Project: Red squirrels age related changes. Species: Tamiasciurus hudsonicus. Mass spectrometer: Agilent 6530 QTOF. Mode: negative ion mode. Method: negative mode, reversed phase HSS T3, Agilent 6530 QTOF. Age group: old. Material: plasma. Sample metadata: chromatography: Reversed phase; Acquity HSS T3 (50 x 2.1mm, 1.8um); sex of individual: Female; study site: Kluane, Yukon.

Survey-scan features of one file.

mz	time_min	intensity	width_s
413.307	22.63	1.1e4	3
321.201	22.64	1.7e4	2
552.368	22.65	3.0e4	3
580.362	22.65	1.0e4	3
417.302	22.67	6.5e4	5
369.206	22.67	2.6e4	2
625.428	22.67	1.3e4	2
301.218	22.68	1.6e5	4
824.582	22.68	5.1e4	3
558.334	22.68	4.9e4	5
647.508	22.68	3.0e4	4
633.493	22.68	2.7e4	3
961.588	22.68	2.3e4	3
568.364	22.69	6.9e5	4
480.312	22.70	5.9e5	3
241.217	22.70	2.2e4	3
698.426	22.72	1.3e4	4
636.354	22.72	1.2e4	4
850.594	22.72	1.2e4	3
327.234	22.73	2.7e5	3
826.594	22.73	1.6e4	2
371.221	22.74	2.8e4	3
629.456	22.74	1.4e4	3
395.223	22.74	1.2e4	2
363.210	22.74	1.2e4	3
303.234	22.75	7.8e5	3
401.291	22.75	4.1e4	3
802.598	22.75	4.0e4	3
339.209	22.75	3.5e4	2
393.264	22.75	3.5e4	2
635.522	22.75	3.4e4	2
605.453	22.75	2.9e4	3
279.234	22.75	5.3e6	3
280.385	22.75	8.1e4	2
325.239	22.75	7.3e4	3
559.474	22.75	6.5e4	3
311.169	22.75	4.2e4	4
130.944	22.75	3.6e4	5
885.552	22.75	2.1e4	21
431.317	22.75	2.0e4	3
433.332	22.75	1.9e4	5
116.929	22.75	1.7e4	4
419.316	22.75	1.4e4	3
315.210	22.76	1.9e5	3
347.221	22.76	1.3e5	4
581.456	22.76	1.0e5	4
611.508	22.76	6.1e4	4
625.524	22.76	4.9e4	6
377.273	22.76	4.7e4	9
642.396	22.76	4.3e4	4
379.159	22.76	3.1e4	4
398.132	22.76	2.9e4	3
594.378	22.76	2.6e4	3
895.633	22.76	2.5e4	5
506.325	22.76	2.2e4	3
337.187	22.76	2.0e4	4
452.188	22.76	1.9e4	6
828.608	22.76	1.5e4	3
387.255	22.76	1.3e4	3
661.401	22.76	1.1e4	5
686.422	22.77	3.2e4	6
381.261	22.77	1.6e4	4
649.444	22.77	1.2e4	4
829.653	22.81	1.5e4	3
267.233	22.81	1.5e4	5
531.429	22.81	1.4e4	3
775.692	22.81	1.0e4	2
464.315	22.83	3.3e4	3
582.379	22.85	5.8e4	3
587.507	22.87	1.4e4	3
255.233	22.88	8.2e5	3
373.237	22.88	5.6e4	3
301.238	22.88	5.0e4	3
323.221	22.88	4.8e4	4
391.289	22.88	4.7e4	19
601.523	22.88	3.1e4	4
445.332	22.88	2.7e4	5
466.331	22.88	2.6e4	3
533.455	22.88	2.6e4	3
651.537	22.88	2.5e4	4
638.423	22.88	2.3e4	4
381.260	22.88	2.1e4	3
511.473	22.88	1.6e4	3
637.523	22.88	1.6e4	3
428.188	22.88	1.5e4	4
355.159	22.88	1.4e4	4
495.369	22.88	1.3e4	3
374.133	22.88	1.3e4	3
594.397	22.88	1.2e4	3
291.209	22.88	1.2e4	3
644.410	22.88	1.2e4	4
638.516	22.88	1.0e4	2
305.249	22.89	9.0e5	3
329.249	22.89	2.3e5	3
479.375	22.89	1.4e5	3
515.352	22.89	5.1e4	3
341.226	22.89	4.1e4	3
583.471	22.89	3.2e4	3
633.486	22.89	2.2e4	3
365.224	22.89	1.9e4	2
397.236	22.89	1.8e4	3
688.437	22.89	1.8e4	4
785.630	22.89	1.8e4	3
657.487	22.89	1.2e4	3
293.248	22.91	1.9e4	4
880.591	22.92	2.5e4	3
872.534	22.92	1.2e4	9
381.174	22.95	3.4e4	4
355.266	22.95	1.9e4	3
522.288	22.95	1.5e4	3
595.346	22.95	1.1e4	4
597.360	22.95	1.1e4	5
281.250	22.96	3.2e6	3
317.226	22.96	1.4e5	2
349.237	22.96	1.2e5	4
585.488	22.96	1.1e5	4
327.255	22.96	7.8e4	3
627.540	22.96	6.5e4	4
563.506	22.96	6.2e4	3
646.428	22.96	4.2e4	4
901.680	22.96	3.0e4	4
400.149	22.96	2.8e4	3
381.258	22.96	2.7e4	4
454.204	22.96	2.3e4	6
339.208	22.96	2.1e4	3
653.474	22.96	1.4e4	4
665.432	22.96	1.1e4	5
690.454	22.97	4.5e4	4
905.830	22.97	4.1e4	3
669.580	22.97	3.6e4	3
812.508	22.97	1.1e4	4
659.551	22.98	5.7e4	3
850.545	22.98	1.5e4	7
596.393	22.99	1.4e4	3
331.264	23.00	4.7e4	3
495.369	23.01	1.1e4	3
856.535	23.01	1.1e4	12
876.560	23.03	1.3e4	7
269.249	23.05	3.4e4	3
834.550	23.05	3.0e4	4
307.265	23.07	1.6e5	3
375.252	23.07	2.1e4	4
480.219	23.08	1.2e4	5
832.535	23.09	3.6e4	5
295.264	23.09	1.7e4	6
918.571	23.10	1.5e4	8
860.563	23.11	1.7e4	6
357.280	23.13	1.8e4	3
858.551	23.14	3.9e4	5
900.558	23.15	2.2e4	8
333.280	23.18	1.4e4	4
144.923	23.20	1.2e4	7
456.219	23.21	2.7e4	6
878.577	23.21	2.3e4	4
694.486	23.23	5.2e4	4
932.753	23.23	1.1e4	4
283.265	23.24	8.0e5	3
351.252	23.24	6.8e4	4
589.518	23.24	5.1e4	3
907.729	23.24	3.0e4	3
329.270	23.24	2.9e4	3
650.460	23.24	2.8e4	3
567.536	23.24	1.3e4	3
669.462	23.24	1.2e4	4
319.240	23.24	1.2e4	3
834.552	23.25	5.4e4	5
383.190	23.25	2.6e4	4
818.556	23.27	2.9e4	3
309.280	23.31	8.3e4	3
377.268	23.31	1.7e4	3
482.235	23.32	1.6e4	4
862.579	23.33	3.8e4	5
844.570	23.34	1.3e4	4
860.567	23.37	5.0e4	10
816.540	23.41	2.4e4	7
842.555	23.48	1.1e4	10
852.553	23.55	1.8e4	5
774.529	23.55	1.6e4	4
862.583	23.56	1.4e5	5
930.569	23.56	1.8e4	5
693.495	23.57	1.4e4	5
846.587	23.60	4.3e4	4
886.580	23.64	3.4e4	4
719.534	23.66	1.2e4	4
311.296	23.67	4.7e4	3
484.250	23.67	2.0e4	4
888.596	23.73	1.3e4	6
745.550	23.76	2.7e4	4
844.571	23.78	3.0e4	8
822.533	23.78	1.4e4	4
621.438	23.81	2.4e4	4
611.409	23.82	1.0e4	3
595.289	23.82	1.0e4	23
798.531	23.86	1.7e4	7
733.551	23.86	4.0e4	4
886.579	23.86	1.8e4	4
130.944	23.91	4.6e4	6
100.934	23.91	3.3e4	7
446.377	23.91	2.8e4	4
421.227	23.91	2.5e4	6
